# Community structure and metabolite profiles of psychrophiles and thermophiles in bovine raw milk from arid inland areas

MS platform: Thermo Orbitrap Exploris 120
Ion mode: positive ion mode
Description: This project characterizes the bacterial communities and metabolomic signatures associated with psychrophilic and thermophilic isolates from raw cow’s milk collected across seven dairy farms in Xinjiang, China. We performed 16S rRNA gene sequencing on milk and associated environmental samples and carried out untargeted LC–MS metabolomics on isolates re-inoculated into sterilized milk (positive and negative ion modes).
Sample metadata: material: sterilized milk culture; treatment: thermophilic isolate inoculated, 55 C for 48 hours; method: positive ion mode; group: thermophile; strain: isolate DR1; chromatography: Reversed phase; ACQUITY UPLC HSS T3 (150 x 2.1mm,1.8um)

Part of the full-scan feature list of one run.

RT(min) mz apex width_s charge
6.49 478.2369 1.2e5 2 -
6.49 682.4552 6.7e4 5 -
6.50 396.4214 3.0e5 3 -
6.50 286.3023 2.1e5 7 -
6.50 334.3120 1.5e5 6 -
6.50 455.1615 1.5e5 2 -
6.50 385.8358 1.4e5 4 -
6.50 392.8434 8.9e4 2 -
6.50 529.3828 6.2e4 3 -
6.50 682.1949 6.0e4 2 -
6.50 449.3286 4.0e5 3 2
6.50 451.8062 3.6e5 2 2
6.50 410.3192 1.2e5 7 -
6.50 667.4500 1.2e5 2 -
6.50 937.5475 1.2e5 10 -
6.50 766.5630 7.9e4 3 -
6.51 311.1653 4.7e5 3 1
6.51 725.3860 1.5e5 7 -
6.51 547.2719 1.3e5 12 -
6.51 367.2855 1.2e5 3 -
6.51 602.5233 1.1e5 5 -
6.51 356.2230 1.1e5 2 -
6.51 889.5770 1.1e5 5 -
6.51 123.0920 9.8e4 12 -
6.51 172.1701 8.7e4 2 -
6.51 574.7259 7.5e4 3 -
6.51 429.7929 3.8e5 3 2
6.51 836.5962 2.3e5 3 1
6.51 333.1476 1.4e5 2 -
6.51 851.2160 1.4e5 5 -
6.51 442.4267 1.4e5 4 -
6.51 394.3298 1.4e5 2 -
6.51 748.6209 1.1e5 8 -
6.51 385.3493 8.8e4 3 -
6.51 689.1611 7.1e4 3 -
6.52 372.3483 1.7e5 3 -
6.52 432.3562 1.0e5 4 -
6.52 745.5580 1.0e5 5 -
6.52 800.6183 9.1e4 3 -
6.52 719.5386 8.2e4 5 -
6.52 242.2850 7.8e4 2 -
6.52 427.3159 2.7e5 3 2
6.52 317.2104 1.5e5 4 -
6.52 884.5440 7.6e4 6 -
6.52 429.3739 7.4e4 2 -
6.52 916.7900 6.5e4 1 -
6.53 277.2170 3.7e5 3 -
6.53 182.9624 1.3e5 9 -
6.53 178.9912 7.9e4 3 -
6.53 407.7797 1.8e5 3 2
6.53 330.9498 1.7e5 3 -
6.53 507.3699 1.3e5 8 -
6.53 480.3101 1.2e5 11 -
6.53 460.4194 9.4e4 3 -
6.53 422.4009 9.1e4 2 -
6.53 671.5039 7.4e4 2 -
6.53 332.9468 6.7e4 3 -
6.54 295.2276 5.5e5 8 1
6.54 792.5701 5.4e5 3 1
6.54 797.5256 1.5e5 2 -
6.54 386.4008 1.2e5 2 -
6.54 410.2578 1.1e5 2 -
6.54 281.2484 1.0e5 8 -
6.54 260.2016 9.9e4 2 -
6.54 371.1027 8.3e4 2 -
6.54 137.1076 6.8e4 3 -
6.54 454.2944 1.6e5 5 -
6.54 666.4658 1.5e5 9 -
6.54 597.3952 1.1e5 3 -
6.54 702.5076 1.0e5 10 -
6.54 446.3312 1.0e5 3 -
6.54 648.9340 8.5e4 3 -
6.54 850.8252 8.4e4 2 -
6.54 131.5339 8.3e4 3 -
6.54 445.3143 6.0e4 2 -
6.54 672.5257 5.7e4 3 -
6.55 229.1593 9.2e4 2 -
6.55 367.2636 7.9e4 2 -
6.55 509.8481 1.1e5 3 -
6.56 753.4989 2.8e5 3 1
6.56 474.4349 2.7e5 3 1
6.56 447.1008 1.6e5 2 -
6.56 209.1543 1.5e5 4 -
6.56 273.0791 1.4e5 3 -
6.56 692.5187 1.1e5 13 -
6.56 223.0645 1.1e5 4 -
6.56 545.1513 9.7e4 3 -
6.56 747.6096 7.9e4 5 -
6.56 354.4109 2.0e5 3 -
6.56 732.5526 1.3e5 19 -
6.56 529.3836 8.4e4 3 -
6.56 542.1234 8.1e4 5 -
6.56 337.2753 8.0e4 3 -
6.56 719.5387 6.9e4 2 -
6.57 709.4741 4.5e5 3 1
6.57 549.3123 1.8e5 3 -
6.57 331.0047 1.6e5 3 -
6.57 325.2173 1.5e5 2 -
6.57 410.4375 1.4e5 2 -
6.57 333.0020 1.2e5 2 -
6.57 224.9895 9.5e4 5 -
6.57 484.3856 9.0e4 1 -
6.57 127.0394 6.8e4 3 -
6.57 485.3578 1.5e5 4 -
6.57 212.0536 1.4e5 3 -
6.57 712.2357 1.0e5 11 -
6.57 393.2625 9.5e4 4 -
6.57 781.5629 9.2e4 4 -
6.57 689.2006 8.5e4 4 -
6.57 815.6397 7.7e4 3 -
6.58 878.4046 5.7e5 3 1
6.58 883.3600 5.1e5 3 1
6.58 687.4984 2.4e5 13 -
6.58 592.4966 1.5e5 3 -
6.58 906.4359 1.4e5 2 -
6.58 217.1480 1.1e5 3 -
6.58 861.3789 8.0e4 1 -
6.58 316.2856 5.2e5 3 1
6.58 851.6147 9.9e4 3 -
6.58 306.2804 9.5e4 3 -
6.58 626.9218 9.1e4 6 -
6.58 181.9888 6.6e4 2 -
6.59 666.4554 2.1e5 3 -
6.59 643.4649 1.6e5 2 -
6.59 463.3437 1.4e5 6 -
6.59 863.0243 1.3e5 4 -
6.59 520.4228 1.1e5 4 -
6.59 263.2377 9.2e4 11 -
6.59 301.0764 1.0e5 14 -
6.59 602.5235 7.8e4 3 -
6.59 851.8169 1.6e5 5 -
6.60 621.4207 6.5e5 3 1
6.60 197.1542 1.3e5 5 -
6.60 644.4966 9.3e4 8 -
6.60 193.1593 1.7e5 7 -
6.60 599.4389 1.5e5 3 -
6.60 602.4310 1.3e5 5 -
6.60 604.9089 1.1e5 5 -
6.60 340.3945 1.1e5 9 -
6.60 787.5389 1.1e5 5 -
6.60 703.4583 9.0e4 2 -
6.61 850.6254 1.6e5 3 -
6.61 255.2328 1.4e5 4 -
6.61 630.4809 1.2e5 7 -
6.61 517.4242 1.2e5 16 -
6.61 180.9903 9.3e4 2 -
6.61 253.2169 8.1e4 2 -
6.61 443.8085 1.4e5 9 -
6.61 105.0338 1.4e5 3 -
6.61 701.8074 1.2e5 2 -
6.61 658.5125 9.8e4 2 -
6.61 423.2755 9.1e4 7 -
6.62 277.1807 3.1e5 2 -
6.62 555.4123 2.2e5 3 1
6.62 600.4713 1.4e5 11 -
6.62 312.2546 1.3e5 4 -
6.62 262.1446 1.2e5 3 -
6.62 597.3960 1.1e5 5 -
6.62 214.2173 1.0e5 3 -
6.62 699.6389 1.0e5 5 -
6.62 334.3116 8.3e4 3 -
6.62 883.5396 7.5e4 2 -
6.62 343.1550 4.5e5 4 1
6.62 388.2134 4.0e5 4 1
6.62 215.1261 1.0e5 5 -
6.62 152.9953 9.3e4 3 -
6.62 407.8487 8.8e4 3 -
6.62 225.1856 8.3e4 3 -
6.63 511.3853 3.0e5 2 1
6.63 360.1819 1.5e5 3 -
6.63 487.8350 1.4e5 6 -
6.63 580.4181 1.9e5 8 -
6.63 131.5338 1.1e5 3 -
6.63 444.3100 1.0e5 2 -
6.63 317.2104 9.9e4 5 -
6.63 540.5367 9.5e4 4 -
6.64 221.1543 4.5e5 3 -
6.64 399.2520 4.1e5 3 -
6.64 392.3151 1.5e5 5 -
6.64 465.8218 1.5e5 5 -
6.64 222.1577 1.3e5 2 -
6.64 102.1280 1.2e5 22 -
6.64 851.0243 9.3e4 1 -
6.64 738.5066 8.7e4 3 -
6.64 467.3586 3.5e5 2 -
6.64 163.1122 1.8e5 2 -
6.64 716.4361 1.4e5 4 -
6.64 370.3328 1.3e5 4 -
6.64 239.1495 1.2e5 23 -
6.64 429.3195 1.1e5 5 -
6.64 762.5988 1.0e5 17 -
6.64 884.5450 9.4e4 3 -
6.65 258.2436 2.7e5 7 -
6.65 347.3149 3.9e5 7 -
6.65 468.3907 1.9e5 3 -
6.66 368.4261 7.0e5 3 1
6.66 313.2362 2.5e5 3 -
6.66 582.8955 1.5e5 8 2
6.66 878.7012 1.3e5 11 -
6.66 291.2537 1.2e5 3 -
6.66 916.7105 1.0e5 3 -
6.66 806.5694 9.9e4 3 -
6.66 353.2321 9.0e4 2 -
6.66 423.3331 4.2e5 2 -
6.66 372.3484 3.8e5 3 -
6.66 394.3301 2.9e5 2 1
6.66 712.2356 1.3e5 2 -
6.66 519.4398 1.1e5 9 -
6.66 700.6458 9.9e4 15 -
6.66 372.3851 8.6e4 4 -
6.67 964.4411 5.6e5 2 1
6.67 352.3069 4.5e5 3 -
6.67 335.2803 4.3e5 3 -
6.67 379.3065 4.1e5 3 -
6.67 348.2906 2.4e5 3 -
6.67 863.0239 1.9e5 2 -
6.67 586.4543 1.6e5 7 -
6.67 424.3647 1.5e5 5 -
6.67 372.3116 1.5e5 5 -
6.67 683.4924 8.6e4 1 -
6.67 969.3967 7.0e5 3 1
6.67 852.4075 2.6e5 6 -
6.67 542.4277 2.2e5 8 -
6.67 992.4721 9.7e4 1 -
6.68 554.4437 6.2e5 3 1
6.68 350.3429 1.2e5 5 -
6.68 347.1289 2.4e5 3 -
6.68 330.3012 2.2e5 3 -
6.68 781.5661 1.8e5 2 -
6.68 847.4197 1.6e5 2 -
6.68 414.3823 1.0e5 2 -
6.68 916.7915 9.8e4 5 -
6.68 676.4896 8.9e4 2 -
6.69 850.2243 2.4e5 4 -
6.69 410.4369 1.6e5 4 -
6.69 729.5722 1.6e5 14 -
6.69 787.5379 1.4e5 9 -
6.69 721.5102 1.4e5 13 -
6.69 727.3988 1.4e5 2 -
6.69 354.4107 1.3e5 4 -
6.69 195.1022 9.4e4 2 -
6.69 349.2741 8.9e4 3 -
6.69 558.4045 2.1e5 5 -
6.69 398.4371 2.0e5 5 -
6.69 711.5229 1.6e5 17 -
6.69 820.5999 1.5e5 6 -
6.69 342.3743 1.4e5 7 -
6.69 750.5494 1.3e5 3 -
6.69 381.2073 1.2e5 2 -
6.69 577.3369 9.6e4 3 -
6.69 864.6228 9.5e4 3 -
6.69 584.4758 8.3e4 3 -
6.69 502.3459 5.3e5 5 1
6.69 293.2849 4.1e5 5 1
6.69 560.8825 2.5e5 7 2
6.69 474.3141 1.9e5 5 -
6.69 559.5189 1.7e5 26 -
6.69 538.1452 1.4e5 5 -
6.69 937.5482 1.2e5 5 1
6.69 781.7645 1.2e5 5 -
6.69 409.2024 1.1e5 3 -
6.69 299.3511 1.0e5 6 -
6.70 521.1183 2.8e5 8 -
6.70 522.1198 1.7e5 8 -
6.70 846.8179 1.7e5 4 -
6.70 591.4994 1.1e5 18 -
6.70 520.1412 2.5e5 30 -
6.70 262.1809 1.7e5 12 -
6.70 552.3030 1.6e5 2 -
6.70 255.2326 1.4e5 3 -
6.70 849.4335 1.3e5 3 -
6.70 869.6657 8.3e4 3 -
6.71 437.3793 9.7e4 3 -
6.71 383.7100 2.1e5 18 -
6.71 863.2247 2.1e5 7 -
6.71 923.5321 2.0e5 19 -
6.71 852.2091 1.8e5 5 -
6.71 852.8086 1.4e5 1 -
6.71 102.1279 1.2e5 3 -
6.71 399.1792 1.2e5 2 -
6.72 519.1403 4.9e5 37 -
6.72 551.3001 3.9e5 3 -
6.72 538.8694 3.4e5 7 2
6.72 536.3918 3.2e5 7 2
6.72 389.1131 2.2e5 2 -
6.72 655.9427 2.1e5 9 2
6.72 810.6024 1.8e5 17 -
6.72 364.2033 1.5e5 5 -
6.72 443.3357 1.5e5 8 -
6.72 103.9559 1.4e5 16 -
6.72 658.5116 1.4e5 4 -
6.72 213.1142 1.3e5 16 -
6.72 185.0813 6.4e5 2 -
6.72 298.2751 4.0e5 3 -
6.72 516.8561 3.7e5 6 -
6.72 728.5684 2.9e5 13 -
6.72 612.4850 2.8e5 3 -
6.72 297.0833 2.6e5 3 -
6.72 675.4856 2.5e5 19 -
6.72 851.0196 2.2e5 3 -
6.72 129.0186 2.2e5 3 -
6.72 172.9568 2.1e5 20 -
6.72 101.7310 1.7e5 11 -
6.72 320.2572 1.6e5 7 -
6.72 404.2653 1.3e5 2 -
6.72 908.5405 1.2e5 21 -
6.72 182.9624 1.2e5 5 -
6.72 542.1230 1.1e5 5 -
6.72 287.1495 1.0e5 2 -
6.73 960.7162 3.2e5 3 1
6.73 514.3788 3.2e5 6 -
6.73 371.1025 2.5e5 5 -
6.73 223.0644 1.7e5 4 -
6.73 718.4518 1.3e5 3 -
6.73 824.6556 1.3e5 21 -
6.73 199.1811 1.3e5 35 -
6.73 110.5186 1.1e5 2 -
6.73 305.1587 1.0e5 3 -
6.73 591.4995 1.5e5 2 -
6.73 597.3959 8.8e4 2 -
6.74 374.2492 6.9e5 5 1
6.74 786.6025 6.5e5 63 -
6.74 757.5586 3.5e5 51 -
6.74 613.4869 1.7e5 3 -
6.74 705.5272 1.3e5 3 -
6.74 122.0968 1.3e5 27 -
6.74 124.0931 1.2e5 2 -
6.74 299.0628 1.1e5 3 -
6.74 207.0181 1.1e5 1 -
6.74 657.4471 1.9e5 6 -
6.74 254.0972 1.6e5 1 -
6.74 334.3117 1.5e5 6 -
6.74 669.4479 1.4e5 3 -
6.74 610.1531 1.1e5 2 -
6.74 811.6056 1.0e5 2 -
6.75 732.5496 3.1e5 10 -
6.75 742.5401 2.0e5 18 -
6.75 768.5568 1.9e5 22 -
6.75 689.1606 1.9e5 6 -
6.75 396.3715 1.5e5 6 -
6.75 239.1495 1.4e5 4 -
6.75 924.5352 1.3e5 18 -
6.75 423.2752 1.3e5 5 -
6.75 638.2174 2.2e5 7 -
6.75 776.5751 2.0e5 7 -
6.75 689.2012 1.4e5 10 -
6.75 283.2639 1.4e5 4 -
6.75 191.1436 1.1e5 2 -
6.76 248.1483 2.8e5 3 -
6.76 407.8488 1.4e5 5 -
6.76 788.6172 5.2e5 61 -
6.76 508.5828 4.2e5 36 -
6.76 787.6065 3.6e5 42 -
6.76 656.6198 2.5e5 12 -
6.76 712.4928 2.1e5 10 -
6.76 445.3685 2.0e5 21 -
6.76 521.1397 2.0e5 29 -
6.76 816.6497 1.9e5 37 -
6.76 727.4002 1.8e5 9 -
6.76 405.2627 1.7e5 3 -
6.76 223.0971 1.6e5 3 -
6.76 733.5535 1.6e5 3 -
6.76 548.2755 1.4e5 4 -
6.76 206.1672 1.4e5 2 -
6.76 207.5715 1.3e5 2 -
6.76 615.1399 1.0e5 2 -
6.77 756.5556 6.8e5 59 -
6.77 600.5083 4.6e5 55 -
6.77 261.9806 3.9e5 3 -
6.77 302.2698 3.6e5 3 -
6.77 228.5833 3.3e5 3 -
6.77 601.5191 3.0e5 37 -
6.77 346.1981 2.8e5 3 -
6.77 301.1420 2.3e5 5 -
6.77 590.3737 2.2e5 2 -
6.77 633.9294 2.2e5 4 2
6.77 722.4795 2.1e5 10 -
6.77 515.2814 2.0e5 2 -
6.77 653.4656 1.9e5 9 -
6.77 847.0190 1.8e5 5 -
6.77 382.4418 1.6e5 10 -
6.77 704.5811 1.3e5 4 -
6.77 674.4472 1.2e5 4 -
6.77 601.5767 1.1e5 3 -
6.77 330.3013 6.7e5 3 -
6.77 445.1962 3.7e5 2 2
6.77 751.4038 3.1e5 19 -
6.77 834.5807 2.6e5 3 -
6.77 517.3572 2.1e5 4 -
6.77 848.0114 2.1e5 5 -
6.77 761.5898 2.1e5 14 -
6.77 398.3873 2.1e5 13 -
6.77 884.5460 1.7e5 7 -
6.77 839.5362 1.6e5 2 -
6.77 519.3334 1.3e5 2 -
6.77 257.2676 1.2e5 2 -
6.78 274.0535 3.7e5 3 -
6.78 815.6993 3.7e5 17 1
6.78 190.0505 3.6e5 2 -
6.78 725.3857 2.9e5 22 -
